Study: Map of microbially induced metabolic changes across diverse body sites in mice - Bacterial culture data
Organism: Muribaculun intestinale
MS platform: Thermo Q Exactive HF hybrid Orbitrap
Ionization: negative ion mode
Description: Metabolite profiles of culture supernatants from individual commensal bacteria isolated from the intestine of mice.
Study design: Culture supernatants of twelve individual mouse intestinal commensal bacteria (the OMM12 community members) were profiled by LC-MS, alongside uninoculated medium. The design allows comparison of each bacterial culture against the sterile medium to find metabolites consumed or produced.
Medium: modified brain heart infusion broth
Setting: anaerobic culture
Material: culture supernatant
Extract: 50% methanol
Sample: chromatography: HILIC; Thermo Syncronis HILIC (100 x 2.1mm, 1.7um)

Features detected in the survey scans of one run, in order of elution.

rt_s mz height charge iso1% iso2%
402 112.897 4.3e4 - - -
402 478.617 3.8e4 - - -
402 440.678 3.6e4 - - -
402 534.578 3.6e4 - - -
402 456.652 3.4e4 - - -
402 332.749 2.9e4 - - -
402 406.681 2.8e4 - - -
402 580.557 2.6e4 - - -
402 138.859 2.6e4 - - -
402 183.834 2.4e4 - - -
402 362.700 2.3e4 - - -
402 538.572 1.9e4 - - -
402 218.799 1.8e4 - - -
402 608.510 1.7e4 - - -
402 159.844 1.6e4 - - -
402 170.855 1.6e4 - - -
402 394.006 1.6e4 - - -
402 120.928 1.6e4 - - -
402 650.495 1.5e4 - - -
402 490.596 1.4e4 - - -
402 323.075 1.3e4 - - -
402 223.899 1.3e4 - - -
402 174.860 1.3e4 - - -
402 437.719 1.2e4 - - -
402 694.476 1.2e4 - - -
402 376.677 1.2e4 - - -
402 222.794 1.2e4 - - -
402 263.844 1.1e4 - - -
403 80.974 9.4e4 - - -
403 444.672 9.0e4 - - -
403 170.854 6.1e4 - - -
403 382.719 5.9e4 - - -
403 136.861 5.0e4 - - -
403 574.565 4.3e4 - - -
403 437.988 4.3e4 - - -
403 504.627 4.1e4 - - -
403 435.991 3.8e4 - - -
403 562.586 3.6e4 - - -
403 493.950 3.0e4 - - -
403 506.624 2.7e4 - - -
403 290.765 2.5e4 - - -
403 324.932 2.4e4 - - -
403 164.796 1.8e4 - - -
403 564.582 1.8e4 - - -
403 472.625 1.6e4 - - -
403 178.858 1.5e4 - - -
403 632.524 1.3e4 - - -
403 550.552 1.3e4 - - -
403 434.635 1.2e4 - - -
404 228.812 9.7e4 - - -
404 442.675 7.8e4 - - -
404 274.791 4.4e4 - - -
404 448.666 3.1e4 - - -
404 164.874 2.6e4 - - -
404 522.598 2.6e4 - - -
404 180.859 2.4e4 - - -
404 117.019 2.4e4 - - -
404 348.723 2.3e4 - - -
404 634.521 2.2e4 - - -
404 119.946 2.2e4 - - -
404 304.741 1.8e4 - - -
404 524.595 1.2e4 - - -
404 582.553 1.1e4 - - -
404 380.030 6.2e4 - - -
404 236.844 5.4e4 - - -
404 352.761 4.3e4 - - -
404 82.972 3.9e4 - - -
404 429.197 3.3e4 - - -
404 224.026 3.0e4 - - -
404 521.184 2.4e4 - - -
404 324.911 2.2e4 - - -
404 217.864 2.1e4 - - -
404 498.636 2.0e4 - - -
404 94.931 1.5e4 - - -
404 257.113 1.2e4 - - -
405 499.202 1.1e5 1 23 -
405 222.029 9.0e4 - - -
405 92.911 7.7e4 - - -
405 94.907 5.1e4 - - -
405 299.972 3.7e4 - - -
405 215.867 3.1e4 - - -
405 204.042 3.1e4 - - -
405 112.963 3.0e4 - - -
405 147.044 2.8e4 - - -
405 248.032 2.3e4 - - -
405 200.047 2.1e4 - - -
405 328.113 1.3e4 - - -
405 289.943 6.5e4 - - -
405 291.940 4.2e4 - - -
405 300.045 3.8e4 - - -
405 354.758 3.3e4 - - -
405 326.909 2.9e4 - - -
405 410.719 2.5e4 - - -
405 290.016 2.2e4 - - -
405 310.000 2.2e4 - - -
405 92.922 2.0e4 - - -
405 497.944 1.8e4 - - -
405 398.739 1.6e4 - - -
405 472.671 1.5e4 - - -
405 165.018 1.4e4 - - -
405 426.693 1.4e4 - - -
405 368.032 1.4e4 - - -
405 94.919 1.4e4 - - -
405 255.134 1.3e4 - - -
405 177.912 1.3e4 - - -
405 279.987 1.3e4 - - -
405 347.975 1.2e4 - - -
405 551.908 1.2e4 - - -
405 358.003 1.2e4 - - -
405 250.821 1.2e4 - - -
406 322.071 9.8e4 - - -
406 92.945 8.1e4 - - -
406 94.942 5.3e4 - - -
406 162.877 4.7e4 - - -
406 578.560 4.6e4 - - -
406 183.847 3.8e4 - - -
406 185.844 3.1e4 - - -
406 350.763 3.0e4 - - -
406 321.078 2.7e4 - - -
406 439.985 1.9e4 - - -
406 286.139 1.9e4 - - -
406 340.781 1.8e4 - - -
406 553.905 1.7e4 - - -
406 135.970 1.4e4 - - -
406 379.036 1.1e4 - - -
407 279.108 8.7e4 1 14 -
407 57.975 7.0e4 - - -
407 555.902 1.6e4 - - -
407 92.935 1.3e4 - - -
407 130.874 1.3e4 - - -
407 302.149 1.1e4 - - -
407 102.937 3.0e4 - - -
407 336.095 2.2e4 - - -
407 341.145 2.1e4 - - -
407 259.082 2.1e4 - - -
407 377.121 1.4e4 - - -
408 234.847 4.9e4 - - -
408 300.119 4.8e4 - - -
408 633.323 2.8e4 - - -
408 489.269 2.3e4 - - -
408 392.748 2.2e4 - - -
408 368.734 1.4e4 - - -
408 356.755 1.2e4 - - -
408 512.659 1.2e4 - - -
408 336.787 8.1e4 - - -
408 292.805 6.0e4 - - -
408 338.784 5.3e4 - - -
408 394.745 3.6e4 - - -
408 396.742 3.4e4 2 61 -
408 348.812 3.3e4 - - -
408 237.100 2.8e4 - - -
408 282.822 2.6e4 - - -
408 454.700 2.5e4 - - -
408 452.703 2.3e4 - - -
408 468.677 2.0e4 - - -
408 470.674 2.0e4 - - -
408 414.713 1.6e4 - - -
408 238.841 1.5e4 - - -
408 317.040 1.2e4 - - -
409 280.825 1.2e5 - - -
409 294.802 8.6e4 - - -
409 222.867 7.4e4 - - -
409 330.202 6.1e4 1 18 -
409 346.815 6.0e4 - - -
409 334.790 4.8e4 - - -
409 344.818 4.6e4 - - -
409 453.192 3.9e4 - - -
409 296.799 3.8e4 - - -
409 366.178 3.4e4 - - -
409 113.008 3.3e4 - - -
409 360.792 2.7e4 - - -
409 317.032 2.6e4 - - -
409 412.716 2.4e4 - - -
409 229.155 2.3e4 - - -
409 420.748 2.1e4 - - -
409 290.927 1.8e4 - - -
409 364.786 1.8e4 - - -
409 292.924 1.8e4 - - -
409 310.776 1.7e4 - - -
409 408.722 1.6e4 - - -
409 462.732 1.6e4 - - -
409 450.706 1.5e4 - - -
409 368.175 1.4e4 - - -
409 456.698 1.3e4 - - -
409 357.213 1.3e4 - - -
409 418.751 1.3e4 - - -
409 339.014 1.2e4 - - -
409 374.990 1.2e4 - - -
409 464.729 1.2e4 - - -
409 422.745 1.2e4 - - -
409 528.633 1.1e4 - - -
410 315.035 8.8e4 - - -
410 417.216 7.9e4 1 23 -
410 235.108 4.0e4 - - -
410 337.017 4.0e4 - - -
410 362.789 2.9e4 - - -
410 404.774 2.7e4 - - -
410 325.064 2.3e4 - - -
410 394.975 2.1e4 - - -
410 416.800 1.8e4 - - -
410 174.864 1.7e4 - - -
410 455.189 1.4e4 - - -
410 396.972 1.3e4 - - -
410 372.993 1.3e4 - - -
410 388.160 1.2e4 - - -
410 329.126 1.1e4 - - -
410 128.877 9.0e4 - - -
410 257.956 8.8e4 - - -
410 244.875 6.8e4 - - -
410 302.834 6.3e4 - - -
410 414.803 3.1e4 - - -
410 372.818 3.0e4 - - -
410 370.821 2.9e4 - - -
410 556.311 2.3e4 - - -
410 499.145 1.7e4 - - -
410 402.777 1.6e4 - - -
410 259.953 1.3e4 - - -
411 188.045 9.5e4 - - -
411 354.847 7.1e4 - - -
411 356.844 6.9e4 - - -
411 290.854 5.8e4 - - -
411 441.186 4.2e4 - - -
411 419.205 3.0e4 - - -
411 279.058 2.9e4 - - -
411 146.982 2.7e4 - - -
411 190.042 2.7e4 - - -
411 406.771 2.5e4 - - -
411 412.806 2.4e4 - - -
411 351.076 2.3e4 - - -
411 482.790 1.9e4 - - -
411 443.183 1.8e4 - - -
411 428.779 1.5e4 - - -
411 472.761 1.4e4 - - -
411 324.019 1.3e4 - - -
411 374.815 1.3e4 - - -
412 265.987 9.9e4 - - -
412 364.197 6.3e4 - - -
412 293.149 5.4e4 1 18 -
412 451.215 4.3e4 - - -
412 310.149 3.9e4 - - -
412 84.009 3.5e4 - - -
412 267.984 3.1e4 - - -
412 300.883 2.6e4 - - -
412 318.119 2.3e4 - - -
412 170.079 2.2e4 - - -
412 164.909 2.0e4 - - -
412 390.059 2.0e4 - - -
412 74.962 1.5e4 - - -
412 498.764 1.4e4 - - -
412 347.045 1.3e4 - - -
412 480.793 1.1e4 - - -
412 283.162 9.0e4 - - -
412 61.988 4.3e4 - - -
412 179.055 2.9e4 - - -
412 232.896 2.9e4 - - -
412 358.841 2.0e4 - - -
412 430.776 2.0e4 - - -
412 415.200 1.4e4 - - -
412 242.100 1.4e4 - - -
412 506.795 1.4e4 - - -
413 459.226 9.4e4 1 24 -
413 312.863 8.8e4 - - -
413 155.009 7.9e4 - - -
413 111.020 7.8e4 - - -
413 529.283 7.3e4 1 24 -
413 227.139 6.7e4 - - -
413 314.860 5.0e4 - - -
413 586.239 3.5e4 1 34 33
413 424.831 3.0e4 - - -
413 336.168 2.6e4 - - -
413 440.805 2.3e4 - - -
413 247.111 2.2e4 - - -
413 438.808 2.2e4 - - -
413 490.821 1.8e4 - - -
413 250.883 1.1e4 - - -
414 366.873 6.8e4 - - -
414 380.850 4.5e4 - - -
414 382.847 3.2e4 - - -
414 248.886 3.1e4 - - -
414 422.834 3.1e4 - - -
414 492.819 1.8e4 - - -
414 222.996 1.3e4 - - -
414 328.837 1.3e4 - - -
414 113.007 1.1e5 - - -
414 364.876 1.0e5 - - -
414 432.863 5.9e4 - - -
414 157.870 4.9e4 - - -
414 388.062 4.6e4 - - -
414 296.064 3.0e4 - - -
414 502.847 2.0e4 - - -
414 508.792 1.7e4 - - -
414 584.811 1.5e4 - - -
414 302.161 1.4e4 - - -
414 568.837 1.3e4 - - -
415 442.892 1.1e5 - - -
415 254.904 1.0e5 - - -
415 390.879 8.3e4 - - -
415 458.866 6.1e4 - - -
415 316.873 3.9e4 - - -
415 448.837 3.5e4 - - -
415 256.901 3.4e4 - - -
415 434.860 3.3e4 - - -
415 500.850 3.1e4 - - -
415 384.860 3.0e4 - - -
415 180.066 2.9e4 - - -
415 159.868 2.7e4 - - -
415 460.863 2.6e4 - - -
415 450.834 2.4e4 - - -
415 112.975 1.9e4 - - -
415 516.824 1.9e4 - - -
415 456.049 1.9e4 - - -
415 528.850 1.4e4 - - -
415 303.971 1.4e4 - - -
415 654.226 1.4e4 - - -
415 518.821 1.3e4 - - -
415 270.878 1.2e4 - - -
416 112.963 1.1e5 - - -
416 510.879 4.9e4 - - -
416 444.889 3.2e4 - - -
416 392.876 3.0e4 - - -
416 578.866 2.4e4 - - -
416 512.876 1.9e4 - - -
416 112.977 1.9e4 - - -
416 338.865 1.9e4 - - -
416 92.920 1.7e4 - - -
416 474.839 1.6e4 - - -
416 406.852 1.5e4 - - -
416 318.870 1.3e4 - - -
416 332.163 1.3e4 - - -
416 459.994 1.3e4 - - -
416 392.006 1.1e4 - - -
416 596.268 7.3e4 1 31 -
416 470.022 3.4e4 - - -
416 526.853 3.4e4 - - -
416 112.993 2.2e4 - - -
416 594.840 2.1e4 - - -
416 112.995 2.0e4 - - -
416 112.993 1.7e4 - - -
416 732.242 1.2e4 - - -
417 266.061 1.0e5 1 9 -
417 418.009 1.6e4 - - -
417 129.962 1.3e4 - - -
417 350.022 1.2e4 - - -
418 334.048 7.2e4 1 9 -
418 402.035 4.9e4 1 13 -
418 344.003 4.3e4 - - -
418 328.113 3.7e4 - - -
418 361.105 3.6e4 - - -
418 411.990 3.3e4 - - -
418 664.255 2.3e4 1 32 -
418 538.009 1.9e4 - - -
418 290.970 1.8e4 - - -
418 485.996 1.6e4 - - -
418 214.048 1.5e4 - - -
418 547.965 1.4e4 - - -
418 350.095 1.3e4 - - -
418 216.134 1.3e4 - - -
418 521.911 1.1e4 - - -
418 348.894 4.8e4 - - -
418 159.869 4.0e4 - - -
418 416.881 3.7e4 - - -
418 280.907 2.7e4 - - -
418 479.978 2.2e4 - - -
418 254.161 1.8e4 - - -
418 530.863 1.5e4 - - -
418 527.213 1.4e4 - - -
418 556.046 1.4e4 - - -
418 605.997 1.4e4 - - -
418 646.853 1.3e4 - - -
419 154.995 6.5e4 - - -
419 604.869 4.0e4 - - -
419 484.868 3.5e4 - - -
419 410.863 3.0e4 - - -
419 337.098 2.6e4 - - -
419 299.918 2.1e4 - - -
419 150.055 1.9e4 - - -
419 181.965 1.7e4 - - -
419 129.975 1.6e4 - - -
419 602.052 1.3e4 - - -
419 256.919 1.2e4 - - -
419 394.889 1.1e5 1 8 8
419 196.946 9.1e4 - - -
419 536.882 8.9e4 - - -
419 269.111 7.4e4 - - -
419 588.895 5.8e4 1 12 -
419 259.981 3.4e4 - - -
419 462.876 3.3e4 - - -
419 420.072 3.3e4 - - -
419 327.968 2.6e4 - - -
419 334.176 2.4e4 - - -
419 552.856 2.4e4 - - -
419 534.065 2.2e4 - - -
419 656.882 2.2e4 - - -
419 672.856 1.7e4 - - -
419 395.955 1.6e4 - - -
419 295.126 1.6e4 - - -
419 620.843 1.4e4 - - -
419 287.970 1.2e4 - - -
419 224.998 1.1e4 - - -
420 292.985 1.2e4 - - -
